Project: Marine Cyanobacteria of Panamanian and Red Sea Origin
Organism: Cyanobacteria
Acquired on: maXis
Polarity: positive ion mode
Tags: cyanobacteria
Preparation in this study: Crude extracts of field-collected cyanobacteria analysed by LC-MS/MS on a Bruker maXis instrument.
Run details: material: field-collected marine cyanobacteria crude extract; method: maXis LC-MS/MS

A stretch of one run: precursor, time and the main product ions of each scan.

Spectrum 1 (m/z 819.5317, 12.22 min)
146.116, 30; 169.100, 13; 299.056, 11; 306.131, 16; 351.234, 11; 519.367, 31; 533.285, 11; 562.256, 11; 644.426, 14; 647.375, 26; 648.375, 19; 699.477, 14; 756.537, 12; 757.551, 11; 759.495, 26; 760.504, 12; 761.516, 13; 816.559, 32; 816.642, 14; 817.567, 28; 817.639, 15; 819.523, 100

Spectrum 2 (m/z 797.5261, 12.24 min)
147.117, 2; 219.214, 3; 243.084, 3; 261.112, 3; 299.066, 2; 305.100, 2; 311.252, 9; 312.264, 3; 323.111, 2; 339.251, 4; 453.246, 3; 495.288, 18; 496.298, 7; 497.304, 4; 519.367, 2; 543.292, 11; 544.291, 8; 565.364, 3; 793.566, 3; 795.145, 3; 795.534, 9; 797.515, 100

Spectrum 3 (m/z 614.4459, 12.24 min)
109.100, 5; 129.070, 6; 131.086, 6; 159.114, 6; 187.148, 8; 201.161, 5; 267.210, 9; 285.220, 11; 299.067, 5; 311.258, 36; 320.147, 10; 372.180, 8; 502.313, 32; 503.316, 14; 521.425, 7; 595.468, 10; 600.572, 6; 611.460, 6; 611.522, 6; 611.589, 7; 612.550, 7; 614.438, 100

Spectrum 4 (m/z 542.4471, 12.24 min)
105.067, 6; 147.113, 7; 162.133, 7; 175.142, 7; 199.060, 7; 241.292, 8; 255.128, 22; 262.241, 8; 279.090, 7; 293.143, 9; 311.182, 6; 442.435, 8; 470.479, 6; 471.481, 17; 472.484, 7; 521.435, 6; 522.464, 8; 539.442, 17; 539.533, 18; 539.591, 11; 540.465, 17; 540.548, 100

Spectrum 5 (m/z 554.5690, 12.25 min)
107.079, 6; 282.282, 5; 284.260, 11; 299.265, 5; 312.286, 27; 313.290, 5; 314.303, 10; 438.432, 5; 439.264, 5; 484.480, 9; 522.482, 5; 536.543, 11; 540.499, 5; 551.413, 7; 551.455, 10; 551.534, 15; 551.627, 9; 552.380, 5; 552.443, 7; 552.542, 32; 552.619, 9; 554.564, 100

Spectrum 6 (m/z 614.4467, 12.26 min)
105.069, 2; 121.102, 3; 145.099, 2; 171.117, 2; 175.145, 2; 187.148, 3; 201.164, 4; 267.210, 3; 285.222, 3; 311.258, 14; 312.263, 5; 372.178, 4; 390.190, 15; 391.195, 7; 446.252, 3; 502.315, 44; 503.317, 8; 504.314, 3; 611.443, 2; 611.529, 3; 612.551, 5; 614.438, 100

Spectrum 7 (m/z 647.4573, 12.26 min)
134.109, 1; 173.130, 2; 187.075, 1; 233.082, 2; 262.253, 6; 273.223, 2; 406.187, 2; 423.201, 11; 424.203, 2; 517.316, 2; 535.324, 17; 536.330, 5; 588.497, 3; 630.615, 6; 631.629, 2; 632.623, 2; 644.065, 2; 644.476, 4; 644.597, 2; 645.487, 6; 645.598, 2; 647.450, 100

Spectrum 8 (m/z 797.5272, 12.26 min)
122.094, 2; 145.045, 2; 173.131, 2; 175.124, 2; 177.119, 3; 184.067, 2; 203.055, 2; 237.218, 2; 243.091, 2; 259.100, 2; 281.048, 2; 311.257, 3; 312.259, 2; 323.113, 3; 352.247, 2; 495.292, 20; 496.295, 6; 497.296, 3; 543.289, 10; 544.292, 6; 795.533, 18; 797.519, 100

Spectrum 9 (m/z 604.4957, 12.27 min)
105.077, 20; 119.088, 14; 174.131, 18; 175.117, 14; 177.129, 23; 204.141, 18; 207.064, 20; 225.079, 12; 294.121, 11; 350.192, 13; 378.209, 19; 388.371, 14; 462.309, 13; 490.316, 16; 540.486, 14; 588.502, 14; 601.441, 31; 601.485, 23; 601.546, 24; 602.295, 12; 602.433, 23; 602.566, 100

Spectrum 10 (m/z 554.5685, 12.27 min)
156.100, 6; 157.118, 6; 191.180, 6; 282.284, 4; 284.256, 13; 285.268, 6; 286.257, 5; 312.290, 13; 313.289, 8; 484.480, 7; 510.387, 4; 514.487, 5; 540.495, 16; 551.362, 7; 551.526, 27; 551.627, 8; 552.352, 7; 552.392, 5; 552.420, 6; 552.443, 5; 552.552, 29; 554.563, 100

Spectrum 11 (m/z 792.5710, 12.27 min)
109.023, 22; 157.115, 21; 279.085, 20; 297.098, 17; 311.257, 100; 312.259, 32; 345.201, 21; 362.160, 22; 380.169, 41; 473.310, 18; 495.295, 47; 496.307, 25; 543.296, 39; 613.481, 45; 788.532, 21; 789.448, 17; 789.526, 33; 789.662, 19; 790.453, 21; 790.584, 46; 790.653, 22; 792.579, 46

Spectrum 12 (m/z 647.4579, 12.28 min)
121.101, 1; 262.255, 9; 263.259, 3; 264.261, 1; 280.263, 3; 311.075, 2; 405.188, 5; 406.188, 2; 423.197, 11; 424.206, 3; 517.314, 6; 535.323, 27; 536.326, 11; 537.326, 4; 630.620, 3; 631.626, 2; 643.613, 2; 644.497, 4; 644.595, 3; 645.486, 4; 645.584, 3; 647.450, 100

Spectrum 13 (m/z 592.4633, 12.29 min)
105.070, 12; 121.065, 21; 147.115, 18; 150.089, 12; 174.128, 37; 175.127, 14; 177.129, 21; 202.122, 15; 203.126, 14; 204.138, 61; 205.141, 16; 248.126, 12; 276.123, 100; 277.130, 14; 294.132, 44; 295.133, 21; 350.196, 64; 588.544, 12; 589.392, 14; 589.452, 18; 589.553, 63; 590.559, 55

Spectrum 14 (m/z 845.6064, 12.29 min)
146.120, 100; 174.133, 74; 218.049, 45; 227.210, 44; 270.227, 64; 282.052, 48; 293.165, 61; 299.058, 56; 436.298, 46; 475.310, 49; 494.385, 64; 524.420, 61; 592.373, 63; 608.405, 66; 841.534, 64; 842.550, 84; 842.630, 56; 842.964, 51; 843.432, 53; 843.525, 80; 843.597, 76; 843.691, 62

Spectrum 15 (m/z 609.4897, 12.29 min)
150.092, 22; 174.132, 15; 177.130, 13; 202.120, 25; 204.138, 51; 248.131, 16; 276.126, 49; 277.130, 16; 294.134, 54; 350.196, 50; 351.201, 22; 372.174, 18; 390.189, 34; 398.378, 13; 462.322, 15; 502.314, 100; 593.500, 13; 606.466, 19; 606.508, 13; 606.595, 30; 607.499, 18; 607.585, 16

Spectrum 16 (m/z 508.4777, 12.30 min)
163.062, 41; 219.207, 32; 250.250, 76; 251.257, 33; 262.251, 87; 386.316, 40; 397.237, 62; 431.101, 40; 442.439, 100; 472.433, 29; 478.458, 29; 479.469, 34; 488.431, 27; 492.484, 38; 505.379, 27; 505.440, 27; 505.506, 29; 506.373, 73; 506.430, 43; 506.463, 61; 506.903, 50

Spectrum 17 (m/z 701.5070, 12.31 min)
228.141, 5; 256.133, 13; 274.141, 14; 302.139, 6; 320.150, 19; 333.140, 6; 375.190, 19; 376.177, 14; 416.206, 8; 459.319, 21; 460.319, 8; 488.300, 8; 528.327, 10; 588.347, 14; 589.379, 16; 590.383, 7; 640.456, 23; 641.461, 7; 698.615, 6; 699.477, 9; 699.601, 6; 701.499, 100

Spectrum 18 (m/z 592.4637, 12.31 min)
105.069, 10; 147.115, 8; 150.092, 10; 157.104, 9; 174.128, 24; 175.113, 11; 177.126, 12; 202.123, 25; 203.124, 13; 204.138, 45; 276.125, 100; 277.125, 8; 294.135, 34; 295.137, 7; 350.195, 40; 351.200, 16; 373.329, 7; 589.441, 14; 589.550, 52; 590.424, 8; 590.476, 10; 590.562, 38

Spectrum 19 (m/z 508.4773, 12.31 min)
239.156, 43; 250.251, 54; 397.247, 28; 436.410, 36; 441.433, 51; 442.442, 100; 470.429, 68; 488.416, 28; 488.459, 60; 489.418, 45; 489.466, 31; 490.468, 69; 492.460, 46; 503.359, 45; 505.445, 45; 506.290, 50; 506.389, 36; 506.460, 53; 508.471, 100

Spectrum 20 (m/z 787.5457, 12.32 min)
184.071, 7; 231.142, 9; 250.139, 8; 261.113, 8; 300.162, 10; 301.165, 11; 305.148, 15; 328.154, 15; 329.151, 7; 346.164, 27; 347.167, 8; 553.386, 8; 593.416, 7; 675.420, 12; 705.543, 10; 706.543, 8; 726.483, 7; 727.519, 9; 728.533, 10; 785.585, 9; 785.678, 14; 787.542, 100

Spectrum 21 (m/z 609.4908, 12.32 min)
121.065, 21; 147.116, 24; 174.125, 23; 202.122, 35; 204.139, 65; 211.062, 19; 276.120, 81; 294.133, 64; 295.137, 17; 316.126, 15; 334.128, 16; 350.199, 60; 351.199, 15; 390.187, 32; 502.314, 100; 605.572, 15; 606.428, 25; 606.560, 18; 607.321, 17; 607.414, 16; 607.469, 16; 607.570, 34

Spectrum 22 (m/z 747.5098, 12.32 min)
146.116, 7; 157.049, 6; 184.076, 7; 203.057, 6; 243.084, 9; 300.063, 7; 469.275, 20; 470.276, 11; 519.300, 11; 520.305, 8; 559.488, 6; 575.348, 6; 687.482, 6; 743.510, 13; 743.606, 9; 743.657, 6; 744.518, 18; 744.601, 14; 744.651, 10; 745.495, 16; 745.657, 12; 747.503, 100

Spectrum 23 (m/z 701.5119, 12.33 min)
256.133, 10; 274.139, 6; 302.140, 8; 320.149, 16; 376.175, 6; 431.249, 7; 459.319, 21; 460.320, 9; 487.314, 10; 488.303, 8; 528.330, 6; 589.382, 23; 590.389, 13; 640.452, 7; 697.491, 6; 698.486, 9; 698.603, 9; 698.977, 6; 699.492, 7; 699.565, 9; 699.613, 12; 701.505, 100

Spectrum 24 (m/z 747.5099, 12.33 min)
124.087, 5; 137.134, 4; 285.240, 4; 299.062, 5; 301.063, 4; 441.293, 5; 469.279, 13; 470.279, 4; 495.299, 4; 519.292, 13; 520.294, 5; 632.411, 5; 633.359, 4; 634.428, 4; 743.520, 8; 743.576, 5; 744.508, 9; 744.651, 4; 745.523, 8; 745.632, 7; 745.660, 6; 747.503, 100

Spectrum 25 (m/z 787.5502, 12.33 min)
184.075, 16; 300.065, 8; 300.156, 9; 328.154, 11; 346.163, 22; 347.169, 9; 355.067, 8; 441.223, 7; 461.234, 7; 462.211, 8; 593.415, 9; 615.394, 9; 616.265, 6; 705.531, 15; 706.543, 7; 726.497, 9; 727.524, 18; 728.519, 9; 784.531, 6; 785.580, 7; 785.642, 11; 787.539, 100

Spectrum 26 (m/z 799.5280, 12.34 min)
227.202, 47; 259.097, 28; 299.061, 38; 323.109, 54; 352.224, 20; 422.760, 21; 497.286, 21; 497.314, 22; 498.316, 20; 513.260, 23; 517.267, 24; 556.313, 26; 640.405, 21; 665.505, 21; 669.415, 33; 685.403, 46; 795.544, 33; 796.584, 38; 796.618, 71; 797.511, 86; 797.725, 27; 799.524, 100

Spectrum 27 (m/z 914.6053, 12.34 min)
144.101, 98; 145.102, 40; 259.168, 53; 310.707, 34; 354.172, 49; 405.135, 36; 513.678, 39; 537.208, 41; 607.243, 42; 625.220, 62; 742.452, 87; 743.444, 69; 854.573, 100; 855.565, 43; 856.592, 45; 910.588, 43; 911.097, 66; 911.588, 58; 911.649, 65; 912.561, 54; 912.626, 36; 912.715, 75

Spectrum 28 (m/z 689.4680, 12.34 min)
203.151, 10; 249.120, 12; 299.058, 23; 300.063, 9; 309.131, 16; 392.190, 9; 463.402, 9; 509.373, 9; 518.313, 9; 577.342, 11; 673.593, 9; 685.575, 9; 686.405, 11; 686.467, 13; 686.507, 18; 686.572, 11; 686.628, 19; 687.349, 11; 687.388, 12; 687.504, 65; 687.593, 24; 689.459, 100

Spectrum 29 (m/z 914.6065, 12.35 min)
144.106, 30; 355.069, 38; 363.145, 32; 583.203, 34; 625.223, 46; 630.819, 33; 682.427, 50; 683.427, 36; 742.441, 58; 747.441, 32; 747.490, 37; 784.461, 37; 802.473, 55; 854.569, 100; 855.576, 40; 856.573, 43; 910.585, 37; 911.092, 47; 911.518, 36; 911.620, 41; 912.577, 33; 912.667, 46

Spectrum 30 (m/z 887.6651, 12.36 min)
122.099, 10; 299.062, 10; 376.180, 14; 547.239, 10; 579.375, 11; 591.258, 10; 608.272, 15; 609.271, 15; 611.329, 10; 663.406, 10; 676.390, 10; 775.524, 20; 777.541, 11; 884.496, 14; 884.625, 16; 884.685, 11; 884.982, 11; 885.478, 16; 885.581, 28; 885.695, 12; 885.732, 16; 887.654, 100

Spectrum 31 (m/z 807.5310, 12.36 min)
184.074, 14; 247.093, 12; 265.112, 18; 287.090, 11; 293.104, 11; 309.102, 12; 311.108, 13; 351.101, 13; 355.064, 13; 377.192, 12; 392.169, 10; 519.293, 11; 745.493, 20; 747.495, 10; 748.498, 12; 803.574, 13; 804.218, 11; 804.425, 12; 804.563, 13; 805.506, 78; 805.598, 84; 807.520, 100

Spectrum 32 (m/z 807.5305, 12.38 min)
146.119, 10; 247.095, 10; 281.048, 8; 283.109, 8; 293.102, 22; 305.101, 10; 311.111, 23; 312.116, 16; 332.140, 8; 374.156, 8; 441.294, 10; 695.396, 10; 696.394, 12; 747.492, 15; 803.582, 9; 804.540, 15; 804.652, 9; 805.422, 10; 805.503, 85; 805.594, 62; 805.946, 9; 807.524, 100

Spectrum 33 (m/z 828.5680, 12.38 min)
146.121, 6; 193.165, 7; 273.134, 7; 312.202, 7; 343.216, 7; 346.155, 7; 374.152, 10; 546.305, 6; 656.405, 13; 657.408, 10; 665.531, 7; 716.432, 10; 768.529, 8; 769.540, 7; 825.520, 7; 825.719, 10; 825.802, 10; 826.467, 28; 826.616, 8; 826.678, 15; 826.963, 7; 828.561, 100

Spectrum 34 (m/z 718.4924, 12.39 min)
212.152, 10; 254.101, 11; 264.085, 8; 265.068, 9; 334.205, 10; 348.138, 13; 372.209, 8; 394.228, 10; 505.361, 8; 506.343, 8; 546.340, 23; 607.351, 10; 658.465, 26; 659.464, 13; 703.520, 10; 714.689, 8; 715.434, 12; 715.508, 18; 715.581, 21; 716.513, 20; 716.583, 12; 718.486, 100

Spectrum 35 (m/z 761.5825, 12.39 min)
146.115, 8; 151.147, 5; 171.114, 5; 184.070, 7; 266.180, 6; 279.192, 8; 294.688, 6; 323.162, 9; 358.270, 7; 581.527, 5; 615.422, 6; 647.444, 5; 757.550, 13; 757.647, 6; 758.552, 10; 759.455, 6; 759.495, 9; 759.557, 18; 759.579, 13; 759.591, 23; 759.695, 7; 761.573, 100

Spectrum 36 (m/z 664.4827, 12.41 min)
187.143, 9; 249.156, 7; 278.138, 11; 291.223, 7; 308.218, 8; 336.216, 10; 380.210, 12; 440.233, 21; 441.231, 9; 492.336, 14; 493.326, 7; 552.355, 20; 553.357, 17; 618.519, 7; 627.480, 7; 661.477, 14; 661.502, 16; 661.584, 10; 662.467, 16; 662.531, 9; 662.591, 15; 664.475, 100

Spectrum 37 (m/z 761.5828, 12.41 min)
97.066, 7; 128.107, 7; 137.099, 9; 146.116, 15; 173.046, 7; 234.166, 7; 281.052, 8; 299.095, 9; 394.350, 9; 439.404, 6; 486.292, 7; 511.512, 8; 593.413, 7; 647.457, 9; 650.396, 9; 705.548, 9; 757.545, 19; 758.545, 33; 758.623, 12; 759.564, 26; 759.680, 10; 761.576, 100

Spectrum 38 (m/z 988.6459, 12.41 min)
339.227, 10; 340.193, 12; 365.194, 9; 386.195, 14; 388.211, 10; 393.151, 18; 394.343, 14; 404.214, 15; 430.198, 14; 449.223, 13; 450.199, 8; 689.343, 11; 707.338, 21; 817.514, 9; 925.619, 10; 928.615, 21; 929.611, 20; 931.590, 9; 983.625, 10; 985.638, 19; 986.627, 40; 988.634, 100

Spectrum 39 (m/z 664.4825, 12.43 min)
128.103, 7; 234.150, 8; 260.128, 9; 278.139, 8; 290.210, 14; 324.142, 7; 334.207, 10; 336.210, 8; 380.201, 7; 390.263, 9; 392.272, 8; 440.230, 20; 441.239, 7; 492.324, 15; 508.360, 7; 510.336, 10; 552.349, 31; 661.473, 18; 661.556, 15; 662.492, 9; 662.502, 16; 664.474, 100

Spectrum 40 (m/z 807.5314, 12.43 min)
267.123, 9; 275.086, 11; 291.084, 13; 293.105, 9; 311.109, 18; 367.176, 8; 392.162, 11; 575.345, 10; 687.477, 8; 695.393, 9; 745.482, 13; 747.503, 20; 748.509, 12; 803.560, 13; 804.454, 11; 804.502, 8; 804.565, 10; 804.951, 13; 805.502, 43; 805.596, 9; 805.674, 15; 807.525, 100

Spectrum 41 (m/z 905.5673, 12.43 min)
257.116, 7; 285.112, 12; 303.127, 9; 309.133, 7; 314.171, 7; 331.117, 8; 349.126, 33; 367.136, 9; 388.175, 8; 394.347, 11; 405.195, 7; 406.181, 8; 733.417, 7; 842.560, 14; 843.570, 7; 845.539, 15; 846.555, 12; 901.587, 16; 902.599, 36; 903.527, 8; 903.605, 39; 905.558, 100

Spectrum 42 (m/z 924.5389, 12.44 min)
565.200, 11; 566.200, 12; 583.206, 25; 593.194, 23; 594.197, 21; 595.191, 13; 625.221, 100; 626.226, 57; 627.221, 50; 628.219, 21; 642.223, 20; 643.229, 44; 644.234, 27; 645.228, 23; 903.522, 15; 904.523, 20; 920.591, 10; 921.530, 91; 921.642, 13; 922.008, 15; 922.533, 70; 924.530, 32

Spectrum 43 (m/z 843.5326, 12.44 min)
122.100, 6; 146.115, 13; 197.119, 6; 250.124, 5; 279.239, 5; 299.059, 6; 355.299, 5; 377.182, 5; 394.346, 49; 395.348, 22; 427.287, 6; 672.450, 5; 698.460, 6; 839.530, 5; 840.647, 6; 840.832, 6; 841.463, 6; 841.555, 18; 841.632, 10; 841.676, 6; 841.750, 9; 843.520, 100

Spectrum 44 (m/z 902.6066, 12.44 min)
257.115, 10; 285.114, 13; 303.123, 18; 321.134, 19; 331.118, 25; 342.170, 15; 349.128, 38; 350.131, 23; 363.193, 10; 367.137, 10; 394.351, 12; 625.259, 10; 840.556, 11; 842.570, 22; 843.559, 18; 845.536, 14; 899.597, 70; 900.523, 21; 900.594, 61; 900.697, 10; 900.723, 10; 902.600, 100

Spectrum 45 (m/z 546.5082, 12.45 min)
95.086, 3; 105.070, 6; 107.083, 3; 109.099, 3; 135.117, 3; 149.133, 2; 151.151, 2; 163.150, 4; 189.168, 2; 219.174, 3; 255.198, 2; 319.265, 2; 442.440, 6; 445.352, 2; 529.461, 5; 530.467, 2; 543.334, 2; 543.561, 4; 544.396, 4; 544.483, 4; 544.538, 6; 546.505, 100

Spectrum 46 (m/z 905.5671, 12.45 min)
122.096, 7; 146.118, 7; 303.123, 11; 309.131, 10; 313.110, 11; 331.119, 14; 349.128, 27; 350.131, 7; 367.136, 11; 423.204, 8; 627.218, 7; 733.416, 7; 786.518, 7; 790.466, 9; 842.571, 20; 843.586, 15; 845.535, 18; 847.553, 10; 901.594, 8; 902.594, 100; 903.597, 51; 905.563, 81

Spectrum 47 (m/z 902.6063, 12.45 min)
263.130, 15; 303.122, 24; 321.133, 15; 331.119, 14; 349.129, 67; 367.145, 22; 388.179, 23; 406.188, 30; 423.200, 14; 479.261, 21; 786.530, 15; 839.573, 26; 840.574, 38; 841.562, 16; 842.571, 36; 843.575, 19; 844.560, 21; 845.534, 19; 846.542, 19; 847.531, 14; 899.593, 88; 900.585, 100

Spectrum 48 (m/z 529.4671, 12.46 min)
109.100, 26; 136.118, 23; 137.134, 28; 149.130, 36; 163.148, 34; 191.178, 35; 193.210, 18; 231.213, 21; 232.211, 24; 318.298, 20; 323.254, 29; 337.273, 75; 419.353, 20; 456.449, 20; 458.462, 25; 493.438, 24; 510.490, 35; 511.500, 21; 526.535, 100; 527.157, 25; 527.396, 30; 527.537, 47

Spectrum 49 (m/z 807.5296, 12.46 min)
146.118, 10; 184.072, 13; 235.093, 10; 247.097, 17; 265.107, 13; 272.140, 9; 275.090, 11; 302.176, 9; 306.163, 10; 311.113, 24; 349.153, 10; 412.167, 12; 417.274, 11; 594.413, 12; 747.501, 10; 804.466, 12; 804.618, 11; 804.951, 18; 805.507, 37; 805.584, 10; 805.955, 12; 807.520, 100

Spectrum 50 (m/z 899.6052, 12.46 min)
303.119, 18; 303.171, 11; 331.115, 15; 349.129, 24; 349.175, 13; 351.128, 10; 360.177, 14; 370.167, 15; 388.173, 11; 406.191, 29; 727.447, 12; 787.472, 11; 790.455, 16; 839.572, 24; 842.575, 20; 843.574, 19; 895.583, 11; 896.614, 15; 896.687, 11; 897.602, 20; 897.644, 16; 899.594, 100

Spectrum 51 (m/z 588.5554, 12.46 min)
105.069, 5; 139.130, 7; 220.175, 6; 299.067, 6; 313.280, 4; 363.174, 8; 376.236, 6; 394.340, 6; 444.463, 5; 539.932, 6; 541.438, 5; 550.459, 4; 585.271, 4; 585.434, 10; 585.504, 8; 585.577, 5; 585.748, 4; 586.295, 6; 586.427, 9; 586.537, 24; 588.550, 100

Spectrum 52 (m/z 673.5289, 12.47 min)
132.102, 4; 146.122, 4; 303.252, 6; 311.186, 5; 316.212, 5; 320.184, 4; 333.217, 4; 401.290, 4; 655.529, 6; 655.626, 4; 656.532, 5; 669.560, 5; 669.660, 6; 670.450, 4; 670.556, 7; 670.609, 14; 671.464, 5; 671.514, 16; 671.567, 9; 671.669, 5; 671.948, 4; 673.521, 100

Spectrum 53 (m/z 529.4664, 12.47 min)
95.087, 9; 111.117, 10; 121.101, 14; 123.115, 18; 133.101, 12; 135.115, 15; 149.133, 31; 150.134, 10; 159.118, 11; 163.146, 32; 177.162, 12; 191.180, 17; 192.181, 11; 193.193, 14; 305.254, 10; 337.269, 37; 456.459, 14; 458.468, 14; 526.534, 64; 527.400, 19; 527.535, 34; 529.462, 100

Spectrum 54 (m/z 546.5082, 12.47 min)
101.048, 2; 105.069, 7; 105.143, 2; 133.103, 3; 135.117, 3; 163.146, 5; 188.107, 3; 191.180, 3; 205.199, 2; 379.324, 2; 442.446, 3; 511.460, 2; 529.458, 8; 529.535, 2; 530.466, 3; 532.472, 3; 542.570, 2; 543.569, 6; 544.397, 5; 544.475, 5; 544.542, 3; 546.502, 100

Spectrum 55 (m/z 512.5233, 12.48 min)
124.123, 3; 125.104, 3; 173.124, 3; 193.122, 7; 237.103, 3; 331.937, 3; 384.337, 3; 442.438, 15; 443.444, 3; 444.452, 3; 445.460, 5; 469.326, 4; 494.488, 4; 495.381, 3; 496.461, 4; 497.475, 3; 498.461, 4; 509.260, 5; 509.366, 4; 510.374, 4; 510.495, 5; 512.518, 100

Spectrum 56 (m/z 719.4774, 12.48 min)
146.117, 8; 175.077, 10; 193.088, 10; 195.100, 9; 239.092, 7; 267.086, 22; 268.092, 10; 423.167, 7; 437.214, 9; 548.496, 12; 573.518, 7; 607.343, 20; 608.333, 8; 609.356, 10; 659.455, 7; 663.403, 8; 715.621, 8; 716.516, 9; 716.623, 8; 717.394, 7; 717.551, 33; 719.468, 100

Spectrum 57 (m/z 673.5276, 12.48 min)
173.153, 4; 177.090, 6; 211.202, 4; 264.261, 4; 271.700, 4; 299.062, 5; 300.077, 4; 303.271, 4; 374.256, 5; 390.291, 5; 391.305, 4; 422.364, 4; 532.610, 4; 569.451, 4; 669.586, 4; 669.623, 4; 670.538, 5; 670.598, 12; 671.515, 15; 671.572, 9; 671.608, 12; 673.521, 100

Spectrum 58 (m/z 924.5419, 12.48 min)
156.103, 15; 565.197, 11; 583.215, 13; 593.194, 18; 594.194, 11; 595.195, 9; 625.219, 100; 626.226, 42; 627.221, 46; 628.219, 22; 642.226, 10; 643.231, 40; 644.233, 17; 645.231, 13; 646.228, 10; 903.513, 12; 904.524, 11; 905.513, 10; 921.526, 76; 922.006, 9; 922.530, 52; 924.530, 24

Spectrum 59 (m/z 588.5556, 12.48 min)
105.074, 5; 119.088, 4; 191.144, 4; 269.215, 3; 294.275, 6; 309.240, 6; 337.268, 4; 444.453, 4; 488.412, 4; 498.385, 4; 530.430, 4; 545.452, 5; 567.425, 6; 570.491, 4; 572.504, 6; 585.512, 12; 585.599, 6; 586.305, 6; 586.482, 14; 586.535, 27; 586.879, 4; 588.551, 100

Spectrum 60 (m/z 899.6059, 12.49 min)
285.114, 18; 303.123, 28; 331.121, 14; 342.176, 14; 349.128, 50; 370.161, 18; 375.198, 22; 406.183, 33; 406.221, 17; 423.201, 18; 479.270, 17; 625.211, 17; 730.457, 18; 782.555, 16; 838.600, 16; 839.569, 34; 840.585, 24; 842.578, 54; 843.592, 17; 897.647, 19; 897.722, 15; 899.594, 100

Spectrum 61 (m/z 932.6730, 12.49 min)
96.901, 6; 146.119, 26; 156.100, 12; 157.110, 7; 279.090, 6; 281.049, 7; 299.066, 7; 355.062, 6; 462.128, 9; 531.235, 6; 591.269, 13; 592.261, 7; 607.269, 6; 608.252, 6; 711.903, 8; 758.476, 7; 875.565, 8; 928.606, 13; 929.625, 10; 930.622, 19; 930.745, 6; 932.663, 100

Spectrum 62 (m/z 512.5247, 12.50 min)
109.097, 2; 121.104, 3; 122.095, 3; 149.134, 2; 197.080, 5; 358.348, 3; 397.238, 2; 439.288, 2; 442.442, 8; 444.455, 3; 469.330, 4; 493.410, 2; 496.414, 2; 498.458, 2; 509.265, 3; 509.362, 4; 509.410, 2; 509.479, 3; 510.252, 3; 510.365, 6; 510.504, 4; 512.520, 100

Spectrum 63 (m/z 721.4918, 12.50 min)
146.121, 7; 221.081, 15; 222.084, 9; 249.077, 9; 252.268, 7; 264.270, 17; 265.069, 10; 265.270, 12; 267.088, 25; 283.083, 6; 285.096, 8; 391.286, 9; 548.502, 13; 551.288, 7; 607.346, 9; 610.366, 9; 661.469, 10; 718.616, 8; 719.473, 70; 719.568, 9; 719.626, 12; 721.488, 100
